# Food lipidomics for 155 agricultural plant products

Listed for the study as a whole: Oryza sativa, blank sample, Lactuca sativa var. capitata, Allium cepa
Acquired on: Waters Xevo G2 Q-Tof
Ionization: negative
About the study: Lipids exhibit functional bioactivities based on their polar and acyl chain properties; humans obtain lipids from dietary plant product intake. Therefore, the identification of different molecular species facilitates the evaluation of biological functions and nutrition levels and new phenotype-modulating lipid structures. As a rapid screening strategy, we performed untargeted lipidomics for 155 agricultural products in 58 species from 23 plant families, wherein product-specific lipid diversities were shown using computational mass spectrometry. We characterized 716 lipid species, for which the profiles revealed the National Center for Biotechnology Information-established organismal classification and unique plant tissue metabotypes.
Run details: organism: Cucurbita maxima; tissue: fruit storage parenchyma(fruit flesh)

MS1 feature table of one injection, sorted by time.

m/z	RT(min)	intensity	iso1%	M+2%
276.736	13.93	3.7e2	-	-
174.956	13.93	2.2e2	-	-
221.840	13.93	2.2e2	-	-
189.860	13.94	2.5e2	-	-
203.942	13.94	4.1e2	-	-
166.907	13.94	3.2e2	-	-
136.053	13.94	2.4e2	-	-
669.419	13.94	2.2e2	-	-
256.955	13.95	2.3e2	-	-
197.807	13.95	2.2e2	-	-
168.908	13.95	3.1e2	-	-
230.763	13.97	3.1e2	-	-
278.737	13.98	4.9e2	-	-
232.767	13.98	6.3e2	-	-
210.947	13.98	5.2e2	-	-
230.769	13.99	2.2e2	-	-
178.974	13.99	2.4e2	-	-
219.844	13.99	2.9e2	-	-
206.977	14.00	2.4e2	-	-
341.051	14.00	3.6e2	-	-
324.720	14.01	3.2e2	-	-
669.454	14.01	2.4e2	-	-
106.040	14.01	3.3e2	-	-
136.860	14.02	5.4e2	-	-
174.960	14.03	2.5e2	-	-
137.006	14.03	6.9e2	-	-
256.953	14.03	2.4e2	-	-
136.864	14.04	4.0e2	-	-
136.052	14.04	3.1e2	-	-
160.841	14.04	4.0e2	-	-
219.845	14.04	2.6e2	-	-
187.857	14.05	3.5e2	-	-
228.981	14.05	2.7e2	-	-
189.856	14.05	2.3e2	-	-
123.053	14.05	2.2e2	-	-
197.810	14.05	2.3e2	-	-
178.976	14.06	3.7e2	-	-
234.757	14.06	3.7e2	-	-
341.053	14.07	3.8e2	-	-
232.758	14.07	3.0e2	-	-
278.734	14.07	2.4e2	-	-
160.843	14.08	3.9e2	-	-
210.949	14.08	7.2e2	-	-
230.763	14.09	4.1e2	-	-
232.767	14.09	4.6e2	-	-
322.716	14.10	3.2e2	-	-
162.837	14.10	3.1e2	-	-
206.970	14.10	2.3e2	-	-
106.040	14.11	6.5e2	-	-
320.715	14.11	3.2e2	-	-
166.909	14.11	2.6e2	-	-
197.807	14.12	3.7e2	-	-
212.895	14.12	2.3e2	-	-
107.025	14.12	2.2e2	-	-
124.049	14.12	2.2e2	-	-
219.846	14.12	2.6e2	-	-
203.935	14.13	5.0e2	-	-
187.862	14.13	5.0e2	-	-
136.864	14.13	4.8e2	-	-
230.767	14.13	4.0e2	-	-
232.763	14.14	4.1e2	-	-
123.054	14.14	3.1e2	-	-
206.977	14.14	2.6e2	-	-
160.842	14.14	3.9e2	-	-
195.806	14.14	2.4e2	-	-
142.883	14.15	2.4e2	-	-
109.040	14.15	7.3e2	-	-
184.920	14.15	3.9e2	-	-
162.840	14.15	3.8e2	-	-
189.855	14.16	2.4e2	-	-
180.839	14.17	7.5e2	-	-
166.906	14.17	2.4e2	-	-
671.462	14.17	3.0e2	-	-
206.974	14.17	2.4e2	-	-
253.001	14.18	4.1e2	-	-
176.845	14.18	7.4e2	-	-
234.762	14.18	2.9e2	-	-
322.704	14.20	2.6e2	-	-
189.862	14.20	6.5e2	-	-
278.737	14.20	3.7e2	-	-
141.867	14.20	2.4e2	-	-
228.981	14.20	2.9e2	-	-
166.910	14.21	2.4e2	-	-
341.046	14.21	3.2e2	-	-
162.838	14.22	3.6e2	-	-
276.742	14.22	3.6e2	-	-
178.976	14.22	3.5e2	-	-
230.767	14.22	3.2e2	-	-
187.862	14.23	4.4e2	-	-
320.715	14.23	4.5e2	-	-
180.840	14.23	3.8e2	-	-
137.006	14.23	3.7e2	-	-
341.053	14.23	3.1e2	-	-
174.954	14.23	3.8e2	-	-
168.907	14.23	2.2e2	-	-
234.758	14.25	2.6e2	-	-
230.769	14.25	2.4e2	-	-
123.057	14.25	2.4e2	-	-
162.835	14.25	2.9e2	-	-
180.837	14.27	4.5e2	-	-
